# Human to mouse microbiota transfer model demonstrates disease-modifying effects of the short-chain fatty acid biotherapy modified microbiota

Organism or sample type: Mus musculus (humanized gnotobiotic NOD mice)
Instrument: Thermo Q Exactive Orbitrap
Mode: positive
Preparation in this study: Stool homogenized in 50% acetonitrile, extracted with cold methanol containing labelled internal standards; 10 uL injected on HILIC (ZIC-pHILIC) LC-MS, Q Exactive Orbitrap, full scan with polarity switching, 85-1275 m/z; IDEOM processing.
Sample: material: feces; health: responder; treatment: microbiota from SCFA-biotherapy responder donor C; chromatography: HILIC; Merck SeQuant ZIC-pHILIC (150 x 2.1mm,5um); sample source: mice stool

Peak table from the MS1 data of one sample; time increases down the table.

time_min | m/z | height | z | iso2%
3.51 | 378.2655 | 3.8e6 | - | -
3.51 | 459.3479 | 2.0e6 | - | -
3.51 | 288.2539 | 1.7e6 | - | -
3.51 | 345.2436 | 1.4e6 | - | -
3.51 | 344.2801 | 1.3e6 | - | -
3.51 | 419.2433 | 1.1e6 | - | -
3.53 | 849.4745 | 2.8e6 | - | -
3.53 | 509.2894 | 1.3e6 | - | -
3.53 | 468.2799 | 1.3e6 | - | -
3.53 | 525.3091 | 1.3e6 | - | -
3.53 | 361.2382 | 1.2e6 | - | -
3.53 | 658.9149 | 1.1e6 | - | -
3.54 | 471.2732 | 3.0e6 | 1 | -
3.54 | 301.2168 | 2.6e6 | - | -
3.54 | 376.2598 | 2.5e6 | - | -
3.54 | 352.2551 | 1.8e6 | - | -
3.54 | 279.1593 | 1.5e6 | - | -
3.54 | 363.2729 | 1.5e6 | - | -
3.54 | 462.3616 | 1.3e6 | - | -
3.56 | 680.9266 | 1.4e6 | - | -
3.56 | 380.2811 | 1.4e6 | - | -
3.56 | 441.2625 | 1.4e6 | - | -
3.56 | 296.2588 | 1.2e6 | - | -
3.56 | 548.0168 | 1.1e6 | - | -
3.57 | 311.2221 | 4.6e6 | - | -
3.57 | 488.2759 | 2.3e6 | - | -
3.57 | 343.2274 | 2.3e6 | - | -
3.57 | 326.3060 | 2.0e6 | - | -
3.57 | 947.5325 | 1.9e6 | - | -
3.57 | 321.2428 | 1.8e6 | - | -
3.57 | 453.2623 | 1.4e6 | - | -
3.57 | 405.3008 | 1.3e6 | - | -
3.57 | 255.2323 | 1.3e6 | - | -
3.57 | 838.6734 | 1.2e6 | - | -
3.57 | 149.1329 | 1.2e6 | - | -
3.57 | 577.3680 | 1.1e6 | - | -
3.57 | 443.3176 | 1.1e6 | - | -
3.57 | 259.2059 | 1.1e6 | - | -
3.57 | 503.9895 | 1.1e6 | - | -
3.57 | 450.2960 | 1.1e6 | - | -
3.59 | 386.2910 | 2.1e6 | - | -
3.59 | 119.0859 | 1.5e6 | - | -
3.59 | 298.2745 | 1.1e6 | - | -
3.60 | 217.1592 | 4.0e6 | - | -
3.60 | 271.2275 | 2.6e6 | - | -
3.60 | 275.2010 | 2.5e6 | - | -
3.60 | 319.2270 | 1.6e6 | - | -
3.60 | 259.1910 | 1.2e6 | - | -
3.60 | 161.1329 | 1.1e6 | - | -
3.62 | 328.2509 | 2.9e6 | - | -
3.62 | 331.2666 | 1.9e6 | - | -
3.62 | 219.1750 | 1.6e6 | - | -
3.62 | 518.6650 | 1.2e6 | - | -
3.62 | 430.2340 | 1.1e6 | - | -
3.63 | 261.2218 | 2.4e6 | - | -
3.63 | 660.5055 | 1.6e6 | - | -
3.63 | 109.1014 | 1.5e6 | - | -
3.65 | 149.0237 | 1.6e6 | - | -
3.65 | 223.0971 | 1.2e6 | - | -
3.65 | 402.2866 | 1.2e6 | - | -
3.66 | 526.3167 | 4.5e6 | 1 | -
3.66 | 488.2402 | 2.8e6 | - | -
3.66 | 371.2792 | 2.3e6 | - | -
3.66 | 333.2833 | 2.2e6 | - | -
3.66 | 598.3330 | 1.9e6 | - | -
3.66 | 313.2015 | 1.8e6 | - | -
3.66 | 337.2379 | 1.8e6 | - | -
3.66 | 543.2828 | 1.6e6 | - | -
3.66 | 724.4510 | 1.6e6 | 2 | -
3.66 | 390.3217 | 1.3e6 | - | -
3.66 | 325.2377 | 1.3e6 | - | -
3.66 | 441.3019 | 1.2e6 | - | -
3.66 | 768.9794 | 1.0e6 | - | -
3.68 | 324.2902 | 5.5e6 | - | -
3.68 | 431.3156 | 1.7e6 | - | -
3.68 | 458.2293 | 1.6e6 | - | -
3.68 | 474.3021 | 1.4e6 | - | -
3.68 | 702.9398 | 1.4e6 | - | -
3.68 | 404.3015 | 1.1e6 | - | -
3.68 | 418.2796 | 1.1e6 | - | -
3.68 | 384.1845 | 1.0e6 | - | -
3.69 | 388.3065 | 4.3e6 | 1 | -
3.69 | 367.2480 | 2.1e6 | - | -
3.69 | 514.2916 | 1.9e6 | - | -
3.69 | 680.4242 | 1.9e6 | - | -
3.69 | 636.3997 | 1.6e6 | 2 | -
3.69 | 533.0057 | 1.3e6 | - | -
3.69 | 347.3160 | 1.3e6 | - | -
3.69 | 159.0657 | 1.2e6 | - | -
3.69 | 375.2527 | 1.2e6 | - | -
3.71 | 277.1809 | 2.7e6 | - | -
3.71 | 602.3091 | 1.1e6 | - | -
3.72 | 433.2419 | 5.3e6 | - | -
3.72 | 491.2962 | 4.6e6 | - | -
3.72 | 295.1916 | 3.2e6 | - | -
3.72 | 548.3528 | 2.3e6 | - | -
3.72 | 396.2753 | 1.9e6 | - | -
3.72 | 503.6550 | 1.7e6 | - | -
3.72 | 457.3329 | 1.5e6 | - | -
3.72 | 433.3319 | 1.2e6 | - | -
3.72 | 364.1582 | 1.2e6 | - | -
3.72 | 123.1171 | 1.1e6 | - | -
3.74 | 313.2381 | 4.8e6 | 1 | -
3.74 | 236.1134 | 4.5e6 | - | -
3.74 | 235.1698 | 3.5e6 | - | -
3.74 | 334.2960 | 3.1e6 | - | -
3.74 | 369.2638 | 2.6e6 | - | -
3.74 | 557.2968 | 2.1e6 | - | -
3.74 | 177.0552 | 1.6e6 | - | -
3.74 | 615.3393 | 1.2e6 | - | -
3.75 | 702.4035 | 5.1e6 | - | -
3.75 | 498.2857 | 3.9e6 | - | -
3.75 | 300.2899 | 3.2e6 | - | -
3.75 | 501.3077 | 2.2e6 | - | -
3.75 | 746.4651 | 1.4e6 | 2 | -
3.77 | 269.1752 | 3.1e6 | - | -
3.77 | 269.2118 | 1.8e6 | - | -
3.77 | 605.3561 | 1.1e6 | - | -
3.77 | 554.3426 | 1.0e6 | - | -
3.78 | 547.3507 | 4.7e6 | - | -
3.78 | 300.2628 | 2.9e6 | - | -
3.78 | 551.3089 | 1.5e6 | - | -
3.78 | 233.1751 | 1.4e6 | - | -
3.78 | 790.4912 | 1.4e6 | - | -
3.78 | 459.6288 | 1.2e6 | - | -
3.78 | 550.3865 | 1.1e6 | - | -
3.78 | 95.0855 | 1.0e6 | - | -
3.78 | 489.2440 | 1.0e6 | - | -
3.81 | 658.4121 | 2.2e6 | - | -
3.81 | 614.3860 | 1.9e6 | 2 | -
3.81 | 488.9798 | 1.4e6 | - | -
3.81 | 555.3549 | 1.2e6 | - | -
3.83 | 318.2731 | 3.7e6 | - | -
3.83 | 696.3112 | 2.4e6 | - | -
3.83 | 506.3598 | 2.3e6 | - | -
3.83 | 286.2746 | 1.4e6 | - | -
3.83 | 460.2441 | 1.3e6 | - | -
3.83 | 555.2837 | 1.0e6 | - | -
3.84 | 484.2681 | 4.8e6 | - | -
3.84 | 158.1544 | 3.3e6 | - | -
3.84 | 703.4086 | 2.7e6 | - | -
3.84 | 633.3525 | 2.3e6 | 1 | -
3.84 | 323.2584 | 1.7e6 | - | -
3.84 | 344.2428 | 1.3e6 | - | -
3.86 | 550.3436 | 3.0e6 | 1 | -
3.86 | 287.2223 | 2.5e6 | - | -
3.86 | 346.1685 | 2.2e6 | - | -
3.86 | 507.3674 | 1.5e6 | - | -
3.86 | 257.1753 | 1.0e6 | - | -
3.87 | 401.2676 | 2.4e6 | - | -
3.87 | 553.3402 | 2.2e6 | - | -
3.87 | 195.1386 | 1.4e6 | - | -
3.87 | 872.5426 | 1.2e6 | - | -
3.89 | 337.2134 | 1.6e6 | - | -
3.89 | 255.1596 | 1.4e6 | - | -
3.89 | 406.2337 | 1.2e6 | - | -
3.89 | 530.2870 | 1.1e6 | - | -
3.89 | 262.2018 | 1.0e6 | - | -
3.91 | 489.3117 | 4.1e6 | - | -
3.91 | 450.3580 | 1.0e6 | - | -
3.91 | 349.2381 | 1.0e6 | - | -
3.92 | 647.5098 | 2.2e6 | 1 | -
3.92 | 423.2753 | 1.8e6 | - | -
3.92 | 410.2549 | 1.2e6 | - | -
3.92 | 636.9006 | 1.1e6 | - | -
3.94 | 525.3761 | 5.7e6 | - | -
3.94 | 548.2989 | 1.2e6 | - | -
3.95 | 585.2922 | 4.7e6 | - | -
3.95 | 570.3576 | 4.0e6 | - | -
3.95 | 339.2534 | 2.6e6 | - | -
3.95 | 133.0862 | 2.1e6 | - | -
3.95 | 217.1076 | 1.6e6 | - | -
3.95 | 517.3328 | 1.4e6 | - | -
3.97 | 518.3278 | 1.9e6 | 1 | -
3.97 | 89.0598 | 1.6e6 | - | -
3.97 | 344.1529 | 1.6e6 | - | -
3.97 | 485.2736 | 1.3e6 | - | -
3.97 | 828.5174 | 1.2e6 | - | -
3.97 | 546.3560 | 1.2e6 | - | -
3.97 | 428.2180 | 1.2e6 | - | -
3.97 | 470.2532 | 1.2e6 | - | -
3.97 | 479.2593 | 1.1e6 | - | -
3.97 | 334.2413 | 1.1e6 | - | -
3.98 | 740.4640 | 1.4e6 | - | -
3.98 | 467.8040 | 1.2e6 | - | -
3.98 | 499.2875 | 1.1e6 | - | -
3.98 | 502.2925 | 1.0e6 | - | -
4.00 | 151.0968 | 5.7e6 | - | -
4.00 | 478.2935 | 5.6e6 | - | -
4.00 | 482.3245 | 5.0e6 | - | -
4.00 | 464.3142 | 4.4e6 | - | -
4.00 | 525.2722 | 2.2e6 | - | -
4.00 | 466.3288 | 2.1e6 | - | -
4.00 | 145.1226 | 2.0e6 | - | -
4.00 | 545.3417 | 1.7e6 | - | -
4.00 | 417.3370 | 1.4e6 | - | -
4.00 | 155.1071 | 1.2e6 | - | -
4.00 | 267.1594 | 1.1e6 | - | -
4.00 | 370.2604 | 1.0e6 | - | -
4.01 | 228.1962 | 3.3e6 | - | -
4.01 | 303.2309 | 2.5e6 | - | -
4.01 | 363.1943 | 1.4e6 | - | -
4.01 | 283.2280 | 1.0e6 | - | -
4.03 | 569.3417 | 5.7e6 | - | -
4.03 | 542.3258 | 3.9e6 | 1 | -
4.03 | 233.1541 | 2.4e6 | - | -
4.03 | 526.3783 | 1.8e6 | - | -
4.03 | 476.2754 | 1.7e6 | - | -
4.03 | 467.3041 | 1.5e6 | - | -
4.03 | 475.3427 | 1.2e6 | - | -
4.03 | 165.1278 | 1.1e6 | - | -
4.03 | 358.1320 | 1.1e6 | - | -
4.04 | 544.3412 | 4.4e6 | - | -
4.04 | 234.1490 | 3.2e6 | - | -
4.04 | 533.2954 | 2.9e6 | - | -
4.04 | 289.2382 | 2.2e6 | - | -
4.04 | 561.2930 | 1.7e6 | - | -
4.04 | 379.2480 | 1.5e6 | - | -
4.04 | 268.2274 | 1.5e6 | - | -
4.04 | 436.2447 | 1.4e6 | - | -
4.04 | 474.3028 | 1.3e6 | - | -
4.04 | 443.3815 | 1.2e6 | - | -
4.06 | 438.2989 | 5.8e6 | 1 | -
4.06 | 445.2897 | 2.1e6 | - | -
4.06 | 479.2965 | 1.6e6 | - | -
4.06 | 508.3395 | 1.6e6 | - | -
4.06 | 592.3734 | 1.6e6 | 2 | -
4.06 | 696.4368 | 1.5e6 | - | -
4.07 | 163.1333 | 3.3e6 | - | -
4.07 | 571.3560 | 1.6e6 | - | -
4.07 | 280.2639 | 1.6e6 | - | -
4.07 | 645.3134 | 1.5e6 | - | -
4.07 | 652.4128 | 1.5e6 | - | -
4.07 | 335.2222 | 1.4e6 | - | -
4.07 | 894.5666 | 1.4e6 | - | -
4.07 | 784.4912 | 1.3e6 | - | -
4.07 | 483.3295 | 1.3e6 | - | -
4.07 | 438.2621 | 1.2e6 | - | -
4.07 | 402.2863 | 1.2e6 | - | -
4.07 | 410.2565 | 1.0e6 | - | -
4.09 | 264.1811 | 5.1e6 | 1 | -
4.09 | 247.1545 | 2.8e6 | - | -
4.09 | 424.2825 | 2.7e6 | - | -
4.09 | 344.2590 | 2.0e6 | - | -
4.09 | 586.2974 | 1.9e6 | - | -
4.09 | 508.3749 | 1.8e6 | - | -
4.09 | 253.2168 | 1.7e6 | - | -
4.09 | 465.3182 | 1.3e6 | - | -
4.09 | 246.1703 | 1.2e6 | - | -
4.09 | 133.1015 | 1.1e6 | - | -
4.10 | 348.2749 | 3.7e6 | - | -
4.10 | 478.2560 | 2.8e6 | - | -
4.10 | 462.2613 | 2.0e6 | - | -
4.10 | 230.1473 | 1.9e6 | - | -
4.10 | 608.3872 | 1.8e6 | - | -
4.12 | 680.5190 | 2.9e6 | - | -
4.12 | 289.2131 | 1.9e6 | - | -
4.12 | 559.3134 | 1.3e6 | - | -
4.13 | 893.5629 | 2.4e6 | - | -
4.13 | 223.0971 | 1.1e6 | - | -
4.15 | 333.2640 | 5.2e6 | - | -
4.15 | 304.2851 | 2.1e6 | - | -
4.15 | 256.2640 | 1.6e6 | - | -
4.15 | 213.1491 | 1.5e6 | - | -
4.15 | 464.2406 | 1.2e6 | - | -
4.15 | 575.3090 | 1.1e6 | - | -
4.15 | 285.1699 | 1.1e6 | - | -
4.16 | 422.3096 | 4.7e6 | - | -
4.16 | 282.2795 | 4.3e6 | - | -
4.16 | 346.2587 | 2.6e6 | - | -
4.16 | 284.2952 | 1.8e6 | - | -
4.16 | 355.2484 | 1.7e6 | - | -
4.16 | 349.2758 | 1.3e6 | - | -
4.16 | 907.5783 | 1.0e6 | - | -
4.18 | 423.3185 | 1.5e6 | - | -
4.18 | 404.2873 | 1.3e6 | - | -
4.18 | 587.3049 | 1.0e6 | - | -
4.19 | 879.5494 | 1.8e6 | 1 | -
4.19 | 589.3042 | 1.5e6 | - | -
4.19 | 398.3269 | 1.3e6 | - | -
4.21 | 442.3769 | 5.5e6 | - | -
4.21 | 521.3439 | 4.6e6 | - | -
4.21 | 452.2776 | 3.2e6 | - | -
4.21 | 483.3647 | 2.2e6 | - | -
4.21 | 535.3156 | 1.5e6 | - | -
4.21 | 584.3295 | 1.4e6 | - | -
4.21 | 653.3670 | 1.2e6 | - | -
4.22 | 471.3472 | 3.8e6 | 1 | -
4.22 | 494.3245 | 2.7e6 | - | -
4.22 | 476.3084 | 2.3e6 | - | -
4.22 | 376.2238 | 1.9e6 | - | -
4.22 | 334.2673 | 1.2e6 | - | -
4.22 | 680.9267 | 1.1e6 | - | -
4.22 | 244.1910 | 1.1e6 | - | -
4.22 | 424.3666 | 1.1e6 | - | -
4.24 | 325.2742 | 1.7e6 | - | -
4.24 | 305.2498 | 1.7e6 | - | -
4.24 | 353.2328 | 1.5e6 | - | -
4.24 | 341.2114 | 1.1e6 | - | -
4.25 | 510.3553 | 2.1e6 | - | -
4.25 | 341.2690 | 1.9e6 | - | -
4.25 | 423.3304 | 1.2e6 | - | -
4.27 | 427.2662 | 4.0e6 | - | -
4.27 | 423.3623 | 3.6e6 | - | -
4.27 | 316.3214 | 3.5e6 | - | -
4.27 | 498.3462 | 3.2e6 | - | -
4.27 | 564.3603 | 1.6e6 | - | -
4.27 | 313.1768 | 1.3e6 | - | -
4.27 | 347.3158 | 1.2e6 | - | -
4.27 | 402.2036 | 1.0e6 | - | -
4.28 | 279.1718 | 2.2e6 | - | -
4.28 | 567.3185 | 2.1e6 | - | -
4.28 | 429.2686 | 1.5e6 | - | -
4.28 | 309.1815 | 1.0e6 | - | -
4.30 | 307.2637 | 1.5e6 | - | -
4.30 | 411.3272 | 1.3e6 | - | -
4.30 | 410.2667 | 1.2e6 | - | -
4.31 | 412.2704 | 2.1e6 | - | -
4.31 | 359.2222 | 1.6e6 | - | -
4.31 | 531.3131 | 1.6e6 | - | -
4.31 | 724.4511 | 1.1e6 | - | -
4.33 | 652.3641 | 3.9e6 | - | -
4.33 | 413.1741 | 2.5e6 | - | -
4.33 | 573.2970 | 1.3e6 | - | -
4.34 | 377.2318 | 1.5e6 | - | -
4.34 | 422.2887 | 1.1e6 | - | -
4.36 | 432.2812 | 1.8e6 | - | -
4.36 | 215.1283 | 1.2e6 | - | -
4.37 | 388.2530 | 1.3e6 | - | -
4.37 | 340.2587 | 1.1e6 | - | -
4.37 | 283.2812 | 1.1e6 | - | -
4.37 | 492.3734 | 1.0e6 | - | -
4.39 | 517.3019 | 1.7e6 | - | -
4.39 | 351.2166 | 1.2e6 | - | -
4.39 | 956.5726 | 1.0e6 | - | -
4.40 | 969.5851 | 1.2e6 | - | -
4.40 | 233.1751 | 1.1e6 | - | -
4.40 | 394.2269 | 1.0e6 | - | -
4.42 | 412.2434 | 2.8e6 | - | -
4.42 | 475.3781 | 1.2e6 | - | -
4.42 | 521.2998 | 1.2e6 | - | -
4.43 | 361.2953 | 1.7e6 | - | -
4.43 | 342.1741 | 1.1e6 | - | -
4.45 | 375.2742 | 2.4e6 | - | -
4.45 | 357.2639 | 2.1e6 | - | -
4.46 | 442.2832 | 3.0e6 | - | -
4.46 | 595.3414 | 2.1e6 | - | -
4.46 | 955.5685 | 1.6e6 | - | -
4.46 | 430.2797 | 1.5e6 | - | -
4.46 | 359.2795 | 1.4e6 | - | -
4.46 | 344.2276 | 1.3e6 | - | -
4.48 | 360.1476 | 5.3e6 | - | -
4.48 | 379.3063 | 1.3e6 | - | -
4.49 | 455.3501 | 3.0e6 | - | -
4.49 | 535.3293 | 2.8e6 | - | -
4.49 | 459.3831 | 2.3e6 | - | -
4.49 | 480.2776 | 2.0e6 | - | -
4.49 | 207.1391 | 1.1e6 | - | -
4.51 | 303.1708 | 5.7e6 | - | -
4.51 | 321.1472 | 2.2e6 | - | -
4.51 | 407.2026 | 1.9e6 | - | -
4.51 | 943.5273 | 1.3e6 | - | -
4.51 | 315.1938 | 1.2e6 | - | -
4.52 | 516.2996 | 4.0e6 | - | -
4.54 | 428.2653 | 5.8e6 | - | -
4.54 | 439.3571 | 2.6e6 | - | -
4.54 | 477.2721 | 1.6e6 | - | -
4.54 | 362.1627 | 1.5e6 | - | -
4.54 | 614.2314 | 1.4e6 | - | -
4.54 | 489.3580 | 1.2e6 | - | -
4.54 | 191.0854 | 1.1e6 | - | -
4.55 | 444.2957 | 2.3e6 | - | -
4.55 | 491.3739 | 1.8e6 | - | -
4.55 | 373.2587 | 1.7e6 | - | -
4.55 | 357.2057 | 1.5e6 | - | -
4.57 | 300.2022 | 5.4e6 | 1 | -
4.57 | 377.2901 | 1.8e6 | - | -
4.57 | 374.2441 | 1.6e6 | - | -
4.57 | 425.3094 | 1.6e6 | - | -
4.57 | 424.2440 | 1.3e6 | - | -
4.57 | 283.1760 | 1.2e6 | - | -
4.57 | 624.4490 | 1.2e6 | - | -
4.57 | 348.1454 | 1.2e6 | - | -
4.58 | 561.3299 | 1.6e6 | - | -
4.58 | 391.2668 | 1.4e6 | - | -
4.58 | 437.3027 | 1.1e6 | - | -
4.60 | 371.2423 | 1.0e6 | - | -
4.60 | 420.1664 | 1.0e6 | - | -
4.61 | 339.1929 | 1.3e6 | - | -
4.61 | 304.1745 | 1.1e6 | - | -
4.61 | 359.1613 | 1.0e6 | - | -
4.61 | 244.2021 | 1.0e6 | - | -
4.63 | 239.1496 | 4.4e6 | - | -
4.63 | 410.2550 | 1.2e6 | - | -
4.63 | 257.1756 | 1.0e6 | - | -
4.64 | 256.1762 | 3.3e6 | - | -
4.64 | 621.3138 | 2.7e6 | 1 | -
4.64 | 448.2810 | 2.6e6 | - | -
4.64 | 442.2453 | 1.4e6 | - | -
4.64 | 413.2510 | 1.3e6 | - | -
